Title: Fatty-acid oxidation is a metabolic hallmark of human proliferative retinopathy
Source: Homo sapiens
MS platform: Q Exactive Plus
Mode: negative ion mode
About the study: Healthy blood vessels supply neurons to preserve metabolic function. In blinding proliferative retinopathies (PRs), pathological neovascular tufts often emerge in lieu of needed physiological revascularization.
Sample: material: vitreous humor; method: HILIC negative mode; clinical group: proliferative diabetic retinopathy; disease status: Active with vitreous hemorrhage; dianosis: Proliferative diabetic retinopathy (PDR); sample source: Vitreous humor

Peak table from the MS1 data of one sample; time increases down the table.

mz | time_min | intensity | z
200.945 | 7.79 | 2.0e5 | -
288.950 | 7.79 | 1.5e5 | -
138.020 | 7.79 | 1.5e5 | -
242.176 | 7.79 | 1.4e5 | -
152.986 | 7.79 | 1.3e5 | -
348.903 | 7.79 | 1.2e5 | -
216.909 | 7.80 | 6.7e5 | -
97.959 | 7.80 | 4.8e5 | -
172.070 | 7.80 | 1.8e5 | -
254.949 | 7.80 | 1.7e5 | -
115.040 | 7.80 | 1.4e5 | -
187.061 | 7.80 | 2.0e5 | -
133.014 | 7.81 | 3.4e5 | -
340.931 | 7.81 | 2.7e5 | 1
84.283 | 7.81 | 1.6e5 | -
112.727 | 7.81 | 1.4e5 | -
95.980 | 7.81 | 5.0e5 | -
78.967 | 7.82 | 1.3e5 | -
108.996 | 7.83 | 1.1e6 | -
122.025 | 7.84 | 1.2e6 | 1
119.017 | 7.84 | 4.3e5 | -
166.015 | 7.84 | 1.3e6 | 1
115.004 | 7.84 | 7.7e5 | -
117.019 | 7.84 | 5.0e5 | -
172.952 | 7.84 | 2.9e5 | -
143.071 | 7.84 | 1.3e5 | -
175.037 | 7.84 | 1.3e5 | -
173.961 | 7.84 | 1.2e5 | 1
105.019 | 7.85 | 7.8e5 | -
193.036 | 7.85 | 1.6e5 | -
89.024 | 7.85 | 1.6e6 | -
175.051 | 7.85 | 1.4e5 | -
136.991 | 7.86 | 3.0e5 | -
175.035 | 7.86 | 1.4e5 | -
177.040 | 7.87 | 7.5e5 | 1
142.020 | 7.87 | 4.1e5 | -
390.255 | 7.87 | 2.0e5 | -
89.024 | 7.87 | 1.5e6 | -
115.004 | 7.87 | 7.4e5 | -
105.019 | 7.88 | 7.3e5 | -
108.996 | 7.88 | 9.5e5 | -
89.024 | 7.90 | 1.6e6 | -
115.004 | 7.90 | 6.3e5 | -
172.950 | 7.90 | 2.7e5 | -
291.102 | 7.90 | 1.4e5 | -
119.017 | 7.91 | 4.4e5 | -
175.037 | 7.92 | 1.6e5 | -
175.050 | 7.92 | 1.4e5 | -
117.019 | 7.93 | 4.9e5 | -
96.976 | 7.93 | 4.1e5 | -
416.270 | 7.94 | 1.5e5 | -
254.982 | 7.96 | 1.3e6 | -
105.019 | 7.96 | 8.4e5 | -
145.014 | 7.96 | 3.9e5 | -
156.001 | 7.96 | 1.6e5 | -
254.020 | 7.96 | 1.5e5 | -
117.019 | 7.96 | 5.1e5 | -
156.991 | 7.96 | 3.5e5 | -
119.017 | 7.97 | 4.1e5 | -
76.970 | 7.98 | 1.7e6 | -
365.223 | 7.98 | 1.7e5 | -
175.037 | 7.99 | 1.9e5 | -
449.292 | 7.99 | 1.7e5 | -
467.302 | 7.99 | 1.6e5 | -
476.339 | 7.99 | 1.3e5 | -
89.024 | 8.00 | 1.7e6 | -
108.996 | 8.00 | 9.7e5 | -
192.070 | 8.00 | 1.5e5 | -
493.318 | 8.00 | 2.7e5 | -
175.051 | 8.00 | 1.5e5 | -
117.019 | 8.00 | 4.8e5 | -
173.009 | 8.03 | 1.6e6 | -
105.019 | 8.03 | 7.3e5 | 1
434.300 | 8.03 | 2.0e5 | -
351.094 | 8.03 | 1.3e5 | -
175.051 | 8.04 | 1.4e5 | -
205.054 | 8.07 | 1.6e5 | -
220.065 | 8.08 | 1.7e5 | -
115.004 | 8.08 | 5.3e5 | -
117.019 | 8.08 | 4.0e5 | 1
175.051 | 8.10 | 1.5e5 | -
105.019 | 8.11 | 8.3e5 | -
121.030 | 8.11 | 5.1e5 | -
145.014 | 8.11 | 4.3e5 | -
253.021 | 8.11 | 1.7e6 | 1
115.004 | 8.12 | 5.6e5 | 1
121.030 | 8.12 | 8.0e5 | -
514.302 | 8.13 | 2.4e5 | -
173.009 | 8.13 | 1.5e6 | -
177.040 | 8.13 | 8.6e5 | -
194.057 | 8.13 | 3.4e5 | 1
133.014 | 8.13 | 1.5e5 | -
117.019 | 8.14 | 4.5e5 | -
212.086 | 8.14 | 3.1e5 | -
172.952 | 8.14 | 2.7e5 | -
172.951 | 8.16 | 2.8e5 | -
145.014 | 8.18 | 3.6e5 | -
89.024 | 8.18 | 1.5e6 | -
175.035 | 8.19 | 1.6e5 | -
172.951 | 8.20 | 3.4e5 | -
